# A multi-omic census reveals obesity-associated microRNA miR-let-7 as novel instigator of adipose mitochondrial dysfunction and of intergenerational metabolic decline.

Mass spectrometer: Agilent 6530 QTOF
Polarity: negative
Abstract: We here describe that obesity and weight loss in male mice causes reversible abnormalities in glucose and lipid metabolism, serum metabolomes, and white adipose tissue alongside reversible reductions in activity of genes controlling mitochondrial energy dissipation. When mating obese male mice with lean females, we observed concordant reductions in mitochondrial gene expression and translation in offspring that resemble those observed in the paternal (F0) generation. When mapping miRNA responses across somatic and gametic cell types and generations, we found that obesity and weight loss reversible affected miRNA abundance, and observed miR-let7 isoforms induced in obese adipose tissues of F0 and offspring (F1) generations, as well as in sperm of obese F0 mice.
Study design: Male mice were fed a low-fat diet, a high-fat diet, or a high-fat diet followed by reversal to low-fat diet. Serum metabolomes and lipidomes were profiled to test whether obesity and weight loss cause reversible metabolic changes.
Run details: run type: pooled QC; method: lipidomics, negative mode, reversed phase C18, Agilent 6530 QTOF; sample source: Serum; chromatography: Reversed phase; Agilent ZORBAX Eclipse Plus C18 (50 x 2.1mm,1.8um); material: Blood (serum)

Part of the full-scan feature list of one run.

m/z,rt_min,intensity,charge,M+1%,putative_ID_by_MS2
700.5354,4.42,2.2e3,1,47,
311.2952,4.44,5.1e3,1,30,
732.5620,4.49,2.7e4,1,43,
768.5374,4.49,3.6e3,1,50,
814.5630,4.49,2.6e3,-,-,
846.5559,4.49,2.3e3,1,53,
788.5426,4.51,5.4e3,1,48,
201.0353,4.51,2.6e3,-,-,
305.0231,4.53,8.8e3,-,-,
446.3745,4.53,7.7e3,-,-,
445.3671,4.53,3.2e3,-,-,
313.0792,4.53,2.4e3,-,-,
761.5812,4.58,6.3e4,1,47,
843.5824,4.58,7.9e3,1,47,
747.5200,4.58,4.3e3,1,45,
337.3102,4.58,4.3e3,-,-,
519.3688,4.58,2.7e3,1,38,
925.5905,4.58,2.5e3,1,51,
1452.8583,4.58,2.4e3,-,-,
687.5430,4.58,1.9e3,1,51,
812.5434,4.58,1.8e3,1,55,
861.5496,4.62,7.6e4,1,51,PI 36:2; C45H83O13P [M-H]-
627.4983,4.62,6.1e4,1,43,
537.3793,4.62,7.1e3,1,43,
709.5020,4.62,3.7e3,1,53,
943.5501,4.62,2.4e3,1,51,
461.3626,4.62,1.9e3,1,35,
885.5505,4.66,9.9e5,1,53,
909.5490,4.66,2.0e4,1,62,PI 40:6; C49H83O13P [M-H]-
967.5523,4.66,1.7e4,1,55,
1049.5551,4.66,3.6e3,1,67,
830.5590,4.66,3.0e3,-,-,
1131.5558,4.66,1.9e3,1,48,
1065.5219,4.66,1.6e3,1,60,
629.5120,4.69,1.6e4,1,45,
1043.5411,4.69,1.7e3,1,55,
714.5510,4.72,2.2e4,1,46,C40H77NO9 [M-H]-
814.5589,4.72,1.6e4,1,45,PC 34:3; C42H78NO8P [M+CH3COO]-
828.5455,4.72,4.3e3,-,-,
750.5288,4.72,2.5e3,-,-,
804.5817,4.72,2.0e3,-,-,
653.5159,4.72,1.6e3,-,-,
479.3738,4.77,2.1e4,1,38,
899.5663,4.77,4.2e3,-,-,
896.5627,4.77,2.4e3,1,55,
171.0274,4.81,2.2e4,1,7,
305.0230,4.81,1.6e4,1,9,
194.9888,4.81,1.5e4,1,5,
158.9757,4.81,1.2e4,1,20,
773.5327,4.81,1.1e4,1,50,PG 36:2; C42H79O10P [M-H]-
489.3756,4.81,1.1e4,-,-,
911.5644,4.81,9.5e3,-,-,
127.0013,4.81,9.3e3,-,-,
387.0255,4.81,8.7e3,1,12,
293.1769,4.81,8.1e3,1,18,
143.9917,4.81,6.6e3,-,-,
100.9338,4.81,6.0e3,-,-,
381.0088,4.81,5.7e3,1,12,
400.1455,4.81,5.3e3,-,-,
265.1482,4.81,5.2e3,-,-,
463.0113,4.81,4.8e3,1,13,
341.1118,4.81,4.5e3,-,-,
305.2150,4.81,4.3e3,1,23,
201.0358,4.81,4.2e3,-,-,
277.1828,4.81,4.1e3,1,16,
291.1991,4.81,3.9e3,1,23,
309.1750,4.81,3.6e3,1,20,
89.0248,4.81,3.2e3,-,-,
116.9725,4.81,3.0e3,-,-,
353.2022,4.81,2.9e3,-,-,
422.1308,4.81,2.9e3,-,-,
61.9888,4.81,2.8e3,-,-,
179.0566,4.81,2.6e3,-,-,
375.1786,4.81,2.6e3,-,-,
401.1367,4.81,2.4e3,-,-,
319.2290,4.81,2.3e3,-,-,
340.1244,4.81,2.3e3,-,-,
283.0317,4.81,2.1e3,-,-,
465.3081,4.81,2.1e3,-,-,
376.1016,4.81,2.1e3,-,-,
311.1678,4.81,2.0e3,-,-,
787.5959,4.81,1.9e3,-,-,
913.5686,4.81,1.9e3,-,-,
253.0329,4.81,1.7e3,-,-,
325.1843,4.81,1.6e3,-,-,
545.0163,4.81,1.6e3,-,-,
421.1566,4.81,1.6e3,-,-,
374.9910,4.81,1.5e3,-,-,
430.1550,4.81,1.5e3,-,-,
155.0027,4.81,1.5e3,-,-,
223.0202,4.85,1.8e4,1,7,
889.5725,4.85,1.1e4,-,-,
445.1993,4.85,1.0e4,1,24,
838.5592,4.85,8.2e3,1,59,PC 36:5; C44H78NO8P [M+CH3COO]-
469.0275,4.85,2.4e3,-,-,
802.5594,4.85,2.4e3,-,-,
507.3647,4.85,2.3e3,-,-,
920.5622,4.85,2.1e3,1,57,
291.0089,4.85,2.0e3,-,-,
181.0723,4.85,1.7e3,-,-,
425.3621,4.89,1.9e3,1,30,
840.5755,4.93,3.3e4,1,49,
790.5592,4.93,1.7e4,-,-,
812.5508,4.93,4.4e3,1,62,
922.5761,4.93,4.3e3,1,50,
872.5659,4.93,2.9e3,1,53,
736.5020,4.93,2.0e3,1,60,
792.5651,4.93,2.0e3,1,27,
1004.5804,4.93,1.7e3,-,-,
698.5572,4.97,2.3e4,1,45,
758.5782,4.97,2.3e4,1,46,C42H80NO10-
912.5731,4.97,6.7e3,-,-,
788.5859,4.97,3.4e3,1,51,
734.5330,4.97,2.0e3,-,-,
59.0769,4.97,1.8e3,-,-,
946.5777,5.00,4.5e3,-,-,
828.5742,5.00,2.2e3,-,-,
970.5769,5.00,1.8e3,1,54,
1028.5827,5.00,1.6e3,-,-,
913.5790,5.08,4.7e3,1,66,
980.5779,5.08,3.6e3,-,-,
313.0790,5.08,3.3e3,-,-,
1454.8690,5.08,3.0e3,-,-,
409.3112,5.08,1.7e3,-,-,
816.5766,5.12,4.4e5,1,50,PC 34:2; C42H80NO8P [M+CH3COO]-
898.5782,5.12,1.7e4,1,49,
1574.1343,5.12,7.2e3,1,99,
742.5378,5.12,7.1e3,1,46,
846.5846,5.12,4.8e3,1,55,
802.5592,5.12,4.0e3,-,-,
974.5638,5.12,2.0e3,1,45,
876.5942,5.12,2.0e3,-,-,
337.2351,5.12,1.5e3,-,-,
1598.1339,5.17,3.3e3,-,-,
790.5436,5.17,2.8e3,-,-,
871.5753,5.17,2.7e3,-,-,
234.9754,5.17,2.1e3,-,-,
840.5763,5.21,2.7e5,1,55,
864.5763,5.21,1.6e5,1,52,
922.5784,5.21,8.4e3,1,57,
946.5779,5.21,5.3e3,1,50,
766.5370,5.21,5.3e3,1,48,
894.5657,5.21,3.8e3,1,56,
1624.1434,5.21,2.1e3,1,36,
804.5753,5.21,2.1e3,1,64,
826.5608,5.21,1.9e3,1,51,
918.5487,5.21,1.9e3,-,-,
339.3262,5.26,2.2e3,1,20,
789.6126,5.26,1.9e3,-,-,
714.5072,5.32,1.7e4,1,42,PE 34:2; C39H74NO8P [M-H]-
365.3434,5.32,3.4e3,1,27,
796.5120,5.32,3.1e3,-,-,
866.5908,5.36,5.4e4,1,52,PC 38:5; C46H82NO8P [M+CH3COO]-
890.5904,5.36,1.7e4,1,49,
792.5739,5.36,1.6e4,1,48,
948.5925,5.36,5.3e3,1,50,
972.5937,5.36,1.5e3,1,69,
762.5077,5.38,9.9e4,1,47,
738.5071,5.38,4.1e4,1,44,PE 36:4; C41H74NO8P [M-H]-
614.5358,5.38,4.0e3,1,50,
552.4986,5.38,2.1e3,1,42,
732.4986,5.38,1.9e3,1,42,
554.5105,5.38,1.8e3,-,-,
842.5895,5.41,7.5e4,1,51,
924.5925,5.41,7.0e3,1,61,
582.5074,5.41,2.3e3,-,-,
1006.5963,5.41,2.1e3,1,53,
655.4227,5.41,2.0e3,-,-,
565.4474,5.41,1.9e3,1,50,
768.5550,5.41,1.5e3,1,51,
830.5887,5.43,5.0e3,1,56,
637.4649,5.43,2.5e3,-,-,
239.0943,5.43,1.5e3,-,-,
740.5215,5.49,1.7e4,1,47,
818.5918,5.53,2.3e5,1,49,
788.5229,5.53,2.9e4,1,50,PE 40:7; C45H76NO8P [M-H]-
900.5938,5.53,1.5e4,1,50,
744.5544,5.53,3.8e3,1,44,
854.5906,5.53,3.2e3,1,64,
1578.1668,5.53,3.2e3,1,105,
848.5906,5.53,3.2e3,-,-,
804.5770,5.53,2.3e3,-,-,
824.5796,5.53,2.3e3,1,39,
878.6005,5.53,2.1e3,1,59,
873.5663,5.53,1.5e3,-,-,
794.5511,5.53,1.5e3,1,52,
746.5283,5.53,1.5e3,-,-,
764.5228,5.56,5.2e4,1,47,PE 38:5; C43H76NO8P [M-H]-
846.5265,5.56,6.1e3,1,51,
870.5996,5.56,1.8e3,-,-,
976.5821,5.56,1.5e3,1,69,
982.5971,5.59,3.2e3,1,52,
850.5965,5.59,1.9e3,1,55,
313.0791,5.59,1.6e3,-,-,
826.5950,5.63,4.7e3,1,57,
381.0083,5.63,2.8e3,-,-,
786.6074,5.63,2.7e3,-,-,
980.2625,5.63,2.3e3,-,-,
353.3419,5.63,2.2e3,1,20,
726.5872,5.63,2.1e3,-,-,
223.0202,5.68,1.7e4,-,-,
305.0229,5.68,1.1e4,1,10,
698.5128,5.68,4.3e3,-,-,
387.0264,5.68,4.1e3,1,20,
463.0119,5.68,2.1e3,-,-,
746.5127,5.73,5.1e4,1,44,
716.5215,5.73,3.5e3,1,45,
722.5124,5.76,3.0e4,1,44,PE O-36:5; C41H74NO7P [M-H]-
596.5252,5.76,2.9e4,1,41,
804.5185,5.76,4.4e3,1,53,
852.6124,5.76,4.2e3,1,49,
536.5047,5.76,2.9e3,1,41,
1008.6125,5.76,2.7e3,1,61,
626.5346,5.76,1.8e3,-,-,
700.5253,5.76,1.7e3,1,53,
844.6075,5.79,2.7e5,1,52,PC 36:2; C44H84NO8P [M+CH3COO]-
748.5275,5.79,3.4e4,1,40,
926.6100,5.79,1.6e4,1,50,
770.5700,5.79,4.7e3,1,46,
1630.1973,5.79,3.6e3,1,113,
874.6159,5.79,2.6e3,-,-,
904.6280,5.79,2.1e3,-,-,
1002.5941,5.79,2.0e3,1,47,
830.5612,5.82,3.5e3,1,57,
868.6077,5.86,1.9e5,1,52,PC 38:4; C46H84NO8P [M+CH3COO]-
892.6065,5.86,4.3e4,1,54,
772.5292,5.86,1.4e4,1,51,
794.5693,5.86,3.7e3,1,44,
854.5815,5.86,2.3e3,1,52,
974.6090,5.86,2.3e3,1,60,
832.6029,5.86,2.1e3,1,50,
1654.1981,5.86,2.1e3,1,102,
1678.1989,5.86,1.8e3,1,106,
950.6105,5.89,1.2e4,1,54,
804.6095,5.93,2.2e3,-,-,
1032.6133,5.93,2.1e3,1,78,
817.6394,5.93,1.6e3,-,-,
742.5386,5.99,2.6e4,1,47,
895.6214,5.99,3.7e3,1,15,
825.5477,5.99,2.4e3,-,-,
790.5394,6.03,1.7e4,1,49,
367.3572,6.03,9.9e3,1,27,
820.6056,6.03,6.6e3,1,49,
598.5414,6.03,5.0e3,1,27,
449.3596,6.03,1.6e3,-,-,
766.5392,6.08,5.5e4,1,45,
870.6226,6.08,4.1e4,1,51,PC 38:3; C46H86NO8P [M+CH3COO]-
952.6257,6.08,6.6e3,1,60,
1034.6294,6.08,2.3e3,1,61,
642.5667,6.08,1.7e3,-,-,
473.3995,6.12,2.0e4,1,35,
700.5289,6.12,2.2e3,-,-,
561.4522,6.12,1.9e3,-,-,
843.6582,6.15,4.8e3,-,-,
858.6233,6.15,4.7e3,1,49,
239.0943,6.19,2.5e3,-,-,
846.6225,6.22,5.7e4,1,50,PC 36:1; C44H86NO8P [M+CH3COO]-
928.6253,6.22,9.3e3,1,50,
1010.6284,6.22,3.2e3,1,60,
916.6037,6.22,2.0e3,-,-,
969.6084,6.22,2.0e3,-,-,
882.6230,6.22,1.8e3,1,65,
754.6198,6.32,1.1e4,1,51,
814.6408,6.32,8.6e3,1,51,C46H88NO10-
487.3763,6.32,3.3e3,1,35,
381.3728,6.32,3.3e3,1,30,
831.6532,6.32,2.3e3,-,-,
854.6249,6.32,1.6e3,-,-,
774.5431,6.37,2.9e4,1,54,PE O-40:7; C45H78NO7P [M-H]-
856.5478,6.37,5.4e3,-,-,
726.5447,6.37,5.2e3,1,56,
857.6711,6.37,2.7e3,1,67,
744.5534,6.37,2.6e3,-,-,
561.4516,6.37,2.0e3,-,-,
750.5442,6.42,2.6e4,1,44,PE O-38:5; C43H78NO7P [M-H]-
780.6350,6.42,1.2e4,1,58,C46H87NO8 [M-H]-
840.6555,6.42,1.1e4,-,-,
728.5587,6.42,5.8e3,1,44,
832.5488,6.42,4.6e3,-,-,
923.6621,6.42,1.6e3,-,-,
276.9908,6.42,1.5e3,-,-,
776.5585,6.46,2.6e4,1,55,PE O-40:6; C45H80NO7P [M-H]-
858.5630,6.46,4.7e3,1,55,
624.5553,6.46,3.7e3,-,-,
752.5577,6.50,1.6e4,1,48,
872.6393,6.50,9.5e3,1,48,C48H91NO10P-
834.5603,6.50,2.7e3,-,-,
954.6408,6.50,2.0e3,-,-,
842.6679,6.54,1.2e4,1,50,
897.6413,6.54,3.2e3,-,-,
621.4731,6.54,2.6e3,1,53,
845.6732,6.59,2.7e4,1,53,
605.4782,6.59,1.2e4,1,40,
927.6769,6.59,5.3e3,1,53,
778.5704,6.59,4.9e3,-,-,
920.6409,6.59,3.2e3,-,-,
1009.6792,6.59,2.2e3,1,56,
806.6501,6.64,7.3e3,1,48,
866.6716,6.64,6.0e3,1,57,
871.6899,6.68,3.4e4,1,54,C49H96N2O8P-
800.6598,6.68,1.0e4,1,52,
953.6927,6.68,6.7e3,1,62,
828.6591,6.68,5.6e3,1,51,
769.6389,6.68,3.6e3,-,-,
1035.6970,6.68,2.7e3,1,61,
848.6463,6.68,2.6e3,1,60,
882.6386,6.68,2.2e3,-,-,
224.0248,6.68,1.6e3,-,-,
794.6489,6.72,3.7e3,1,53,
798.6481,6.72,2.9e3,-,-,
854.6710,6.72,2.8e3,1,50,
626.5689,6.72,1.8e3,-,-,
826.6768,6.77,6.4e3,1,61,
119.1255,6.77,2.6e3,-,-,
670.5977,6.77,2.1e3,-,-,
728.5588,6.77,1.9e3,-,-,
113.0732,6.77,1.6e3,-,-,
395.3892,6.82,3.3e3,1,25,
730.5741,6.82,3.3e3,1,47,
248.9609,6.82,1.7e3,-,-,
824.6557,6.82,1.5e3,-,-,
782.6505,6.96,6.2e4,1,50,C46H88NO8-
842.6720,6.96,4.8e4,1,52,C48H92NO10-
896.6438,6.96,2.0e4,1,51,C48H89F3NO10-
818.6273,6.96,1.7e4,1,52,
859.6878,6.96,5.2e3,1,55,
864.6510,6.96,3.0e3,-,-,
579.3917,6.96,2.5e3,1,54,
785.6553,6.96,2.0e3,-,-,
941.6921,6.96,1.5e3,-,-,
924.6740,7.01,1.4e4,1,56,
845.6508,7.01,1.0e4,1,66,
942.6394,7.01,3.6e3,1,70,
814.6781,7.01,2.9e3,1,41,
902.6906,7.01,2.8e3,1,49,
808.6660,7.05,3.4e4,1,50,C48H91NO8 [M-H]-
868.6871,7.05,2.7e4,1,54,C50H94NO10-
922.6584,7.05,1.1e4,1,62,
950.6889,7.05,8.0e3,1,58,
871.6689,7.05,5.4e3,-,-,
928.7034,7.05,2.2e3,-,-,
854.6716,7.05,2.2e3,-,-,
899.6962,7.05,2.1e3,-,-,
890.6693,7.05,2.0e3,-,-,
778.5736,7.09,4.5e3,1,51,
802.5739,7.09,3.6e3,1,58,
756.5904,7.09,2.2e3,1,61,
804.5887,7.13,5.5e3,1,58,
886.5891,7.13,1.5e3,-,-,
652.5873,7.18,9.5e3,1,42,
780.5905,7.18,7.5e3,1,49,
1175.7762,7.18,5.8e3,1,80,
628.5412,7.18,2.9e3,1,43,
706.5604,7.18,1.9e3,-,-,
862.5952,7.18,1.5e3,-,-,
276.9918,7.23,1.7e3,-,-,
678.6021,7.29,1.3e4,1,47,
873.7057,7.29,9.5e3,1,56,
732.5765,7.29,2.5e3,1,58,
955.7077,7.29,2.4e3,1,65,
655.5646,7.29,2.2e3,-,-,
681.5835,7.29,1.9e3,-,-,
656.5619,7.29,1.8e3,1,44,
618.5811,7.29,1.8e3,-,-,
796.6651,7.29,9.3e3,1,56,
856.6871,7.29,7.9e3,1,52,
832.6426,7.29,3.2e3,1,51,
910.6627,7.29,2.8e3,1,69,
938.6878,7.29,2.1e3,1,73,
828.6904,7.34,4.5e3,1,57,
698.6285,7.49,8.9e3,1,52,C42H84NO6-
704.6180,7.49,7.9e3,1,48,
752.6007,7.49,4.9e3,1,46,
638.6087,7.49,4.8e3,1,49,
674.5843,7.49,3.5e3,1,52,
664.6239,7.55,6.6e3,1,40,
666.6056,7.55,5.9e3,1,49,
701.6039,7.55,2.5e3,-,-,
702.6019,7.55,2.0e3,-,-,
642.5571,7.55,2.0e3,-,-,
113.0706,7.55,1.5e3,-,-,
726.6511,7.55,1.5e3,-,-,
724.6448,7.57,1.0e4,-,-,C44H86NO6-
778.6183,7.57,4.7e3,1,44,
727.6223,7.57,2.1e3,1,62,
810.6813,7.64,1.7e4,1,57,
870.7029,7.64,1.3e4,1,62,C50H96NO10-
924.6753,7.64,6.1e3,1,48,
692.6185,7.64,4.4e3,1,42,
873.6842,7.64,3.9e3,-,-,
952.7055,7.64,3.8e3,1,70,
847.6631,7.64,3.2e3,-,-,
848.6579,7.64,3.0e3,1,43,
970.6662,7.64,1.9e3,1,76,
900.7113,7.64,1.8e3,-,-,
984.7428,7.74,1.5e3,1,80,
709.6503,7.74,1.9e3,-,-,
712.6437,7.79,8.0e3,1,47,C43H86NO6-
652.6249,7.79,4.6e3,1,53,
766.6171,7.79,2.8e3,1,48,
